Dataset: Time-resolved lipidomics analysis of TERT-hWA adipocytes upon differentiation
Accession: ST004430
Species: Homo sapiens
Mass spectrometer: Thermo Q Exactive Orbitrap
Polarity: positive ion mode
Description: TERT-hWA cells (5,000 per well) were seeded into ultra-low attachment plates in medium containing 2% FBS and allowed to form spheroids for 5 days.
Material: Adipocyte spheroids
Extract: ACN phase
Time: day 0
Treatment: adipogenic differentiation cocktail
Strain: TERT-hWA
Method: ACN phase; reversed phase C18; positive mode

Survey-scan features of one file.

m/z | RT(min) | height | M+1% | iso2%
878.5875 | 12.98 | 4.3e4 | - | -
285.2427 | 13.07 | 3.7e4 | - | -
538.8006 | 13.07 | 3.5e4 | - | -
590.5519 | 13.11 | 8.7e4 | - | -
344.0350 | 13.11 | 4.3e4 | - | -
470.8126 | 13.11 | 3.7e4 | - | -
420.9682 | 13.11 | 3.5e4 | - | -
419.3522 | 13.16 | 1.4e5 | - | -
759.6385 | 13.16 | 1.1e5 | 43 | -
548.4605 | 13.16 | 1.1e5 | - | -
780.5916 | 13.16 | 7.4e4 | - | -
462.1472 | 13.16 | 7.2e4 | - | -
548.4703 | 13.16 | 7.1e4 | - | -
384.3475 | 13.16 | 4.3e4 | - | -
311.2208 | 13.16 | 4.3e4 | - | -
784.5836 | 13.16 | 4.2e4 | - | -
399.2504 | 13.16 | 4.2e4 | - | -
278.1316 | 13.16 | 3.8e4 | - | -
476.9055 | 13.16 | 3.8e4 | - | -
785.6538 | 13.20 | 1.1e5 | 52 | -
943.7369 | 13.20 | 9.5e4 | 70 | -
342.3006 | 13.20 | 4.9e4 | - | -
276.8788 | 13.20 | 4.8e4 | - | -
480.1583 | 13.20 | 4.4e4 | - | -
265.1425 | 13.20 | 4.0e4 | - | -
296.2435 | 13.25 | 4.9e4 | - | -
286.2744 | 13.25 | 4.3e4 | - | -
261.1311 | 13.25 | 4.1e4 | - | -
332.9995 | 13.29 | 4.4e4 | - | -
560.4235 | 13.29 | 4.4e4 | - | -
799.6699 | 13.42 | 7.1e4 | - | -
624.6414 | 13.47 | 7.5e4 | - | -
350.2178 | 13.47 | 5.2e4 | - | -
652.6725 | 13.51 | 1.4e5 | 48 | -
596.6097 | 13.51 | 1.1e5 | - | -
639.6599 | 13.51 | 5.4e4 | - | -
305.2522 | 13.51 | 4.4e4 | - | -
698.7920 | 13.51 | 3.9e4 | - | -
379.2526 | 13.51 | 3.4e4 | - | -
348.2385 | 13.56 | 3.6e4 | - | -
612.5572 | 13.60 | 9.8e4 | - | -
420.9686 | 13.60 | 3.8e4 | - | -
730.5753 | 13.65 | 7.3e4 | - | -
297.1685 | 13.65 | 4.2e4 | - | -
495.8343 | 13.65 | 3.9e4 | - | -
830.8087 | 13.69 | 5.1e4 | - | -
455.3140 | 13.69 | 4.4e4 | - | -
591.4966 | 13.74 | 8.4e4 | - | -
802.6334 | 13.74 | 3.5e4 | - | -
536.8031 | 13.78 | 3.9e4 | - | -
352.9839 | 13.83 | 3.9e4 | - | -
538.8004 | 13.87 | 4.2e4 | - | -
293.1362 | 13.87 | 4.2e4 | - | -
255.1213 | 13.87 | 3.8e4 | - | -
698.7924 | 13.87 | 3.6e4 | - | -
470.2464 | 13.87 | 3.3e4 | - | -
513.3715 | 13.96 | 4.1e4 | - | -
322.2955 | 13.96 | 3.9e4 | - | -
820.7779 | 14.05 | 4.1e4 | - | -
797.6275 | 14.09 | 7.9e4 | 57 | -
271.2270 | 14.09 | 4.4e4 | - | -
1032.7740 | 14.09 | 4.2e4 | - | -
283.1755 | 14.09 | 3.9e4 | - | -
446.8883 | 14.14 | 9.8e4 | - | -
792.6717 | 14.14 | 6.1e4 | - | -
326.2542 | 14.14 | 5.0e4 | - | -
468.8907 | 14.14 | 4.5e4 | - | -
432.9189 | 14.14 | 4.2e4 | - | -
488.9562 | 14.14 | 4.0e4 | - | -
693.8367 | 14.14 | 3.8e4 | - | -
702.5370 | 14.18 | 4.4e4 | - | -
312.2528 | 14.32 | 4.7e4 | - | -
835.6671 | 14.32 | 4.7e4 | - | -
635.8800 | 14.32 | 3.7e4 | - | -
427.8472 | 14.36 | 3.9e4 | - | -
479.3945 | 14.36 | 3.9e4 | - | -
702.4132 | 14.41 | 5.3e4 | - | -
260.1940 | 14.41 | 4.6e4 | - | -
344.0350 | 14.41 | 4.3e4 | - | -
816.6489 | 14.41 | 3.7e4 | - | -
429.3191 | 14.49 | 3.7e4 | - | -
815.6928 | 14.54 | 6.6e4 | - | -
274.1713 | 14.54 | 4.5e4 | - | -
321.2058 | 14.54 | 4.0e4 | - | -
789.6764 | 14.58 | 4.6e4 | - | -
271.2271 | 14.63 | 4.2e4 | - | -
318.1187 | 14.63 | 4.0e4 | - | -
604.7905 | 14.63 | 3.4e4 | - | -
316.2485 | 14.67 | 3.9e4 | - | -
470.8125 | 14.72 | 4.2e4 | - | -
400.8281 | 14.76 | 5.0e4 | - | -
285.2427 | 14.81 | 4.0e4 | - | -
293.2101 | 14.81 | 3.9e4 | - | -
273.1389 | 14.89 | 4.1e4 | - | -
310.2007 | 14.89 | 3.9e4 | - | -
803.5443 | 14.94 | 4.6e4 | - | -
320.2436 | 14.94 | 4.5e4 | - | -
800.3062 | 14.98 | 1.1e5 | 74 | -
645.5435 | 15.02 | 8.0e4 | - | -
631.5544 | 15.02 | 5.4e4 | - | -
420.2601 | 15.02 | 4.2e4 | - | -
694.7194 | 15.07 | 6.9e4 | - | -
421.8890 | 15.07 | 3.9e4 | - | -
267.2686 | 15.11 | 3.6e4 | - | -
954.7561 | 15.16 | 4.1e4 | - | -
399.2001 | 15.16 | 3.6e4 | - | -
619.5278 | 15.20 | 8.6e4 | - | -
448.3506 | 15.20 | 3.5e4 | - | -
489.8766 | 15.24 | 4.3e4 | - | -
322.2955 | 15.24 | 3.9e4 | - | -
801.6856 | 15.33 | 7.1e4 | - | -
273.1390 | 15.33 | 5.0e4 | - | -
536.8034 | 15.33 | 4.6e4 | - | -
285.2427 | 15.33 | 4.5e4 | - | -
330.2641 | 15.33 | 4.4e4 | - | -
342.3004 | 15.33 | 4.0e4 | - | -
384.3475 | 15.38 | 4.3e4 | - | -
640.5884 | 15.38 | 4.0e4 | - | -
295.9427 | 15.38 | 4.0e4 | - | -
572.4365 | 15.38 | 3.9e4 | - | -
311.2206 | 15.38 | 3.9e4 | - | -
480.1585 | 15.42 | 4.7e4 | - | -
1032.7735 | 15.42 | 4.2e4 | - | -
688.5213 | 15.47 | 3.6e4 | - | -
312.2526 | 15.51 | 4.4e4 | - | -
359.2544 | 15.51 | 4.0e4 | - | -
555.1773 | 15.55 | 4.2e4 | - | -
427.8471 | 15.60 | 4.1e4 | - | -
289.1414 | 15.60 | 3.6e4 | - | -
330.2640 | 15.64 | 4.0e4 | - | -
630.8058 | 15.69 | 4.1e4 | - | -
272.9416 | 15.69 | 4.1e4 | - | -
283.1755 | 15.69 | 4.0e4 | - | -
421.8890 | 15.69 | 3.8e4 | - | -
708.8208 | 15.69 | 3.7e4 | - | -
562.5203 | 15.69 | 3.5e4 | - | -
954.7563 | 15.73 | 3.9e4 | - | -
448.3506 | 15.78 | 3.8e4 | - | -
286.1653 | 15.78 | 3.4e4 | - | -
273.1390 | 15.83 | 5.3e4 | - | -
277.1778 | 15.83 | 4.2e4 | - | -
284.2223 | 15.83 | 3.8e4 | - | -
406.3299 | 15.83 | 3.8e4 | - | -
285.1693 | 15.83 | 3.7e4 | - | -
601.4723 | 15.83 | 3.7e4 | - | -
274.1887 | 15.87 | 3.7e4 | - | -
341.1945 | 15.91 | 4.1e4 | - | -
346.0321 | 15.96 | 4.3e4 | - | -
351.1783 | 15.96 | 4.0e4 | - | -
304.2122 | 16.01 | 5.6e4 | - | -
672.5263 | 16.01 | 4.1e4 | - | -
265.1050 | 16.01 | 3.5e4 | - | -
328.3214 | 16.05 | 4.6e4 | - | -
298.2458 | 16.05 | 3.6e4 | - | -
321.2056 | 16.05 | 3.3e4 | - | -
470.8126 | 16.09 | 4.1e4 | - | -
845.8005 | 16.09 | 4.0e4 | - | -
495.8345 | 16.09 | 4.0e4 | - | -
300.1137 | 16.14 | 4.6e4 | - | -
536.8787 | 16.14 | 4.2e4 | - | -
572.4365 | 16.14 | 3.6e4 | - | -
399.1785 | 16.18 | 6.3e4 | - | -
296.2435 | 16.18 | 4.0e4 | - | -
604.7907 | 16.18 | 4.0e4 | - | -
284.1860 | 16.18 | 3.9e4 | - | -
344.1857 | 16.18 | 3.8e4 | - | -
294.2642 | 16.18 | 3.6e4 | - | -
626.2125 | 16.23 | 5.3e4 | - | -
279.1209 | 16.23 | 4.3e4 | - | -
267.2686 | 16.23 | 3.7e4 | - | -
635.8801 | 16.27 | 5.4e4 | - | -
338.2690 | 16.32 | 4.3e4 | - | -
338.2319 | 16.32 | 4.1e4 | - | -
470.2464 | 16.40 | 4.7e4 | - | -
555.1775 | 16.40 | 4.1e4 | - | -
381.3414 | 16.40 | 3.9e4 | - | -
301.1634 | 16.40 | 3.8e4 | - | -
337.1626 | 16.45 | 4.1e4 | - | -
286.2744 | 16.49 | 4.9e4 | - | -
285.2427 | 16.49 | 4.7e4 | - | -
750.5600 | 16.49 | 3.9e4 | - | -
279.1803 | 16.49 | 3.7e4 | - | -
495.8346 | 16.54 | 3.7e4 | - | -
647.5597 | 16.58 | 6.1e4 | - | -
276.1809 | 16.58 | 4.9e4 | - | -
302.2330 | 16.58 | 4.2e4 | - | -
538.8004 | 16.58 | 4.1e4 | - | -
606.7879 | 16.63 | 3.7e4 | - | -
601.4725 | 16.67 | 3.5e4 | - | -
329.2302 | 16.71 | 6.3e4 | - | -
448.3508 | 16.71 | 4.4e4 | - | -
309.2838 | 16.71 | 4.2e4 | - | -
399.2003 | 16.71 | 3.7e4 | - | -
300.1138 | 16.76 | 4.4e4 | - | -
393.2879 | 16.80 | 4.3e4 | - | -
563.8222 | 16.80 | 4.2e4 | - | -
315.1498 | 16.80 | 4.0e4 | - | -
342.3005 | 16.80 | 3.8e4 | - | -
321.2056 | 16.85 | 4.4e4 | - | -
326.2542 | 16.89 | 4.6e4 | - | -
341.2669 | 16.89 | 4.1e4 | - | -
920.3129 | 16.94 | 1.2e5 | 78 | -
672.6276 | 16.94 | 7.6e4 | - | -
279.1803 | 16.94 | 4.2e4 | - | -
344.0351 | 16.94 | 4.1e4 | - | -
267.2320 | 16.94 | 3.8e4 | - | -
556.9441 | 16.94 | 3.4e4 | - | -
381.3412 | 16.98 | 4.2e4 | - | -
305.1722 | 16.98 | 3.6e4 | - | -
737.5744 | 17.02 | 6.0e4 | - | -
448.2914 | 17.02 | 4.2e4 | - | -
672.5262 | 17.11 | 4.8e4 | - | -
431.2383 | 17.16 | 4.8e4 | - | -
427.8472 | 17.16 | 3.9e4 | - | -
322.2956 | 17.20 | 4.0e4 | - | -
319.2845 | 17.25 | 4.5e4 | - | -
285.1691 | 17.25 | 3.8e4 | - | -
301.1630 | 17.33 | 4.6e4 | - | -
468.8906 | 17.38 | 5.2e4 | - | -
448.2916 | 17.38 | 4.3e4 | - | -
341.2667 | 17.38 | 3.9e4 | - | -
544.8926 | 17.38 | 3.8e4 | - | -
601.4722 | 17.38 | 3.8e4 | - | -
888.7663 | 17.42 | 4.5e4 | - | -
296.2072 | 17.42 | 3.8e4 | - | -
606.7877 | 17.42 | 3.5e4 | - | -
330.2640 | 17.51 | 4.1e4 | - | -
855.8287 | 17.51 | 3.5e4 | - | -
352.1031 | 17.56 | 6.7e4 | - | -
268.1547 | 17.56 | 6.2e4 | - | -
283.1755 | 17.56 | 4.3e4 | - | -
338.2320 | 17.56 | 4.3e4 | - | -
341.1945 | 17.56 | 4.2e4 | - | -
328.3213 | 17.56 | 4.0e4 | - | -
494.8305 | 17.56 | 3.8e4 | - | -
353.1574 | 17.56 | 3.8e4 | - | -
348.2021 | 17.60 | 4.7e4 | - | -
289.1413 | 17.60 | 4.0e4 | - | -
302.2330 | 17.64 | 4.3e4 | - | -
693.8364 | 17.64 | 4.1e4 | - | -
286.1653 | 17.64 | 3.7e4 | - | -
703.8680 | 17.64 | 3.6e4 | - | -
300.1810 | 17.69 | 5.8e4 | - | -
351.1782 | 17.69 | 4.9e4 | - | -
309.2837 | 17.69 | 4.6e4 | - | -
253.1049 | 17.69 | 4.0e4 | - | -
389.3464 | 17.73 | 4.8e4 | - | -
489.8766 | 17.73 | 4.7e4 | - | -
298.2459 | 17.73 | 4.3e4 | - | -
279.1803 | 17.73 | 4.2e4 | - | -
555.1769 | 17.73 | 3.7e4 | - | -
326.2543 | 17.82 | 4.6e4 | - | -
563.8221 | 17.87 | 4.0e4 | - | -
381.3413 | 17.91 | 4.5e4 | - | -
541.4512 | 17.95 | 5.6e4 | - | -
327.3818 | 17.95 | 4.6e4 | - | -
368.2923 | 18.00 | 4.9e4 | - | -
346.0320 | 18.00 | 4.5e4 | - | -
479.3940 | 18.00 | 4.4e4 | - | -
441.2106 | 18.00 | 3.9e4 | - | -
339.1786 | 18.04 | 4.2e4 | - | -
267.2686 | 18.04 | 4.1e4 | - | -
321.2056 | 18.09 | 4.5e4 | - | -
604.7906 | 18.09 | 4.3e4 | - | -
321.2404 | 18.09 | 4.2e4 | - | -
400.2975 | 18.09 | 3.9e4 | - | -
279.1937 | 18.09 | 3.7e4 | - | -
295.9427 | 18.13 | 5.3e4 | - | -
495.8344 | 18.13 | 4.0e4 | - | -
439.8722 | 18.13 | 3.8e4 | - | -
635.8801 | 18.18 | 4.9e4 | - | -
318.2279 | 18.18 | 4.6e4 | - | -
426.8421 | 18.18 | 4.0e4 | - | -
820.7789 | 18.22 | 6.4e4 | - | -
448.3507 | 18.22 | 4.8e4 | - | -
350.2177 | 18.26 | 4.4e4 | - | -
341.1944 | 18.31 | 4.7e4 | - | -
834.2404 | 18.31 | 3.6e4 | - | -
888.7654 | 18.31 | 3.4e4 | - | -
855.8299 | 18.35 | 3.8e4 | - | -
276.1194 | 18.40 | 4.7e4 | - | -
286.2745 | 18.40 | 4.2e4 | - | -
536.8786 | 18.40 | 4.2e4 | - | -
606.7875 | 18.40 | 3.6e4 | - | -
291.1568 | 18.40 | 3.6e4 | - | -
628.1938 | 18.44 | 4.3e4 | - | -
301.1635 | 18.44 | 4.1e4 | - | -
265.1050 | 18.44 | 4.0e4 | - | -
368.4255 | 18.49 | 4.1e4 | - | -
462.1472 | 18.53 | 6.9e4 | - | -
427.2461 | 18.57 | 5.5e4 | - | -
279.1800 | 18.62 | 5.3e4 | - | -
315.1498 | 18.62 | 4.9e4 | - | -
906.8268 | 18.66 | 9.6e4 | - | -
300.2537 | 18.66 | 6.1e4 | - | -
309.2836 | 18.66 | 5.1e4 | - | -
330.2639 | 18.66 | 4.3e4 | - | -
336.2384 | 18.66 | 4.1e4 | - | -
536.8034 | 18.71 | 5.2e4 | - | -
480.1584 | 18.80 | 5.1e4 | - | -
298.2458 | 18.80 | 4.5e4 | - | -
697.8505 | 18.80 | 4.1e4 | - | -
291.1934 | 18.80 | 3.9e4 | - | -
305.1722 | 18.80 | 3.9e4 | - | -
379.2530 | 18.84 | 4.6e4 | - | -
264.9286 | 18.88 | 9.5e4 | - | -
431.2383 | 18.88 | 4.9e4 | - | -
463.1316 | 18.88 | 3.9e4 | - | -
319.2845 | 18.97 | 4.9e4 | - | -
346.0320 | 18.97 | 4.5e4 | - | -
544.8924 | 18.97 | 4.5e4 | - | -
357.2040 | 19.02 | 4.4e4 | - | -
321.2054 | 19.06 | 5.1e4 | - | -
421.8889 | 19.06 | 5.1e4 | - | -
568.3251 | 19.06 | 5.1e4 | - | -
301.1632 | 19.06 | 4.3e4 | - | -
328.3213 | 19.06 | 4.0e4 | - | -
358.8541 | 19.11 | 4.4e4 | - | -
253.1050 | 19.11 | 4.3e4 | - | -
341.2669 | 19.11 | 4.2e4 | - | -
555.1773 | 19.11 | 4.0e4 | - | -
252.2173 | 19.19 | 4.9e4 | - | -
348.2021 | 19.19 | 3.9e4 | - | -
684.8040 | 19.24 | 8.5e4 | - | -
409.2722 | 19.24 | 5.2e4 | - | -
427.8471 | 19.24 | 5.1e4 | - | -
326.2543 | 19.24 | 4.5e4 | - | -
439.8723 | 19.28 | 4.6e4 | - | -
400.9033 | 19.33 | 5.6e4 | - | -
626.2125 | 19.33 | 5.5e4 | - | -
304.2123 | 19.33 | 4.8e4 | - | -
288.2254 | 19.37 | 4.6e4 | - | -
441.2107 | 19.37 | 4.5e4 | - | -
463.1313 | 19.37 | 4.1e4 | - | -
538.1463 | 19.37 | 3.7e4 | - | -
332.9159 | 19.42 | 5.8e4 | - | -
384.3474 | 19.42 | 4.0e4 | - | -
267.2319 | 19.46 | 4.8e4 | - | -
538.8004 | 19.46 | 4.8e4 | - | -
310.9132 | 19.50 | 6.2e4 | - | -
392.2286 | 19.50 | 3.6e4 | - | -
499.9054 | 19.55 | 8.7e4 | - | -
954.7569 | 19.55 | 4.8e4 | - | -
601.4724 | 19.55 | 4.7e4 | - | -
276.1808 | 19.59 | 5.0e4 | - | -
295.1898 | 19.59 | 4.1e4 | - | -
898.7892 | 19.64 | 1.1e5 | 71 | -
700.6279 | 19.68 | 1.1e5 | 51 | -
903.7415 | 19.68 | 9.1e4 | 67 | -
327.3818 | 19.68 | 5.0e4 | - | -
851.7109 | 19.68 | 5.0e4 | - | -
268.1992 | 19.68 | 3.9e4 | - | -
431.9179 | 19.73 | 1.1e5 | - | -
468.8903 | 19.73 | 5.0e4 | - | -
694.8330 | 19.77 | 8.9e4 | - | -
305.2521 | 19.77 | 5.7e4 | - | -
337.1625 | 19.77 | 5.3e4 | - | -
320.2435 | 19.77 | 5.3e4 | - | -
846.7550 | 19.77 | 5.0e4 | - | -
265.1050 | 19.77 | 4.5e4 | - | -
328.3213 | 19.77 | 4.3e4 | - | -
371.1015 | 19.77 | 4.1e4 | - | -
877.7264 | 19.81 | 1.0e5 | 77 | -
872.7710 | 19.81 | 9.8e4 | 62 | -
344.0350 | 19.81 | 4.8e4 | - | -
283.9732 | 19.81 | 4.3e4 | - | -
315.1499 | 19.81 | 4.2e4 | - | -
830.8084 | 19.86 | 5.7e4 | - | -
291.1935 | 19.86 | 4.8e4 | - | -
665.4612 | 19.86 | 4.3e4 | - | -
462.1472 | 19.90 | 7.7e4 | - | -
353.1940 | 19.90 | 4.2e4 | - | -
563.3711 | 19.90 | 4.0e4 | - | -
429.3194 | 19.95 | 5.3e4 | - | -
803.5443 | 19.95 | 5.2e4 | - | -
514.8763 | 19.99 | 5.6e4 | - | -
672.5263 | 20.04 | 4.8e4 | - | -
628.1937 | 20.04 | 4.4e4 | - | -
438.3491 | 20.04 | 3.9e4 | - | -
351.1782 | 20.08 | 4.9e4 | - | -
350.2177 | 20.08 | 4.6e4 | - | -
787.8420 | 20.12 | 6.6e4 | - | -
420.2601 | 20.12 | 5.7e4 | - | -
330.2640 | 20.12 | 5.0e4 | - | -
421.8888 | 20.12 | 4.5e4 | - | -
464.2939 | 20.12 | 3.9e4 | - | -
838.8393 | 20.17 | 1.4e5 | - | -
896.7983 | 20.17 | 1.1e5 | - | -
651.8674 | 20.17 | 1.0e5 | - | -
855.8296 | 20.17 | 4.4e4 | - | -
409.2721 | 20.21 | 5.5e4 | - | -
253.1048 | 20.21 | 4.5e4 | - | -
392.2288 | 20.21 | 4.3e4 | - | -
268.1992 | 20.21 | 3.8e4 | - | -
567.8926 | 20.26 | 6.7e4 | - | -
322.2955 | 20.26 | 4.7e4 | - | -
762.8207 | 20.30 | 7.2e4 | - | -
279.1209 | 20.30 | 4.9e4 | - | -
295.9427 | 20.30 | 4.9e4 | - | -
368.2922 | 20.35 | 6.1e4 | - | -
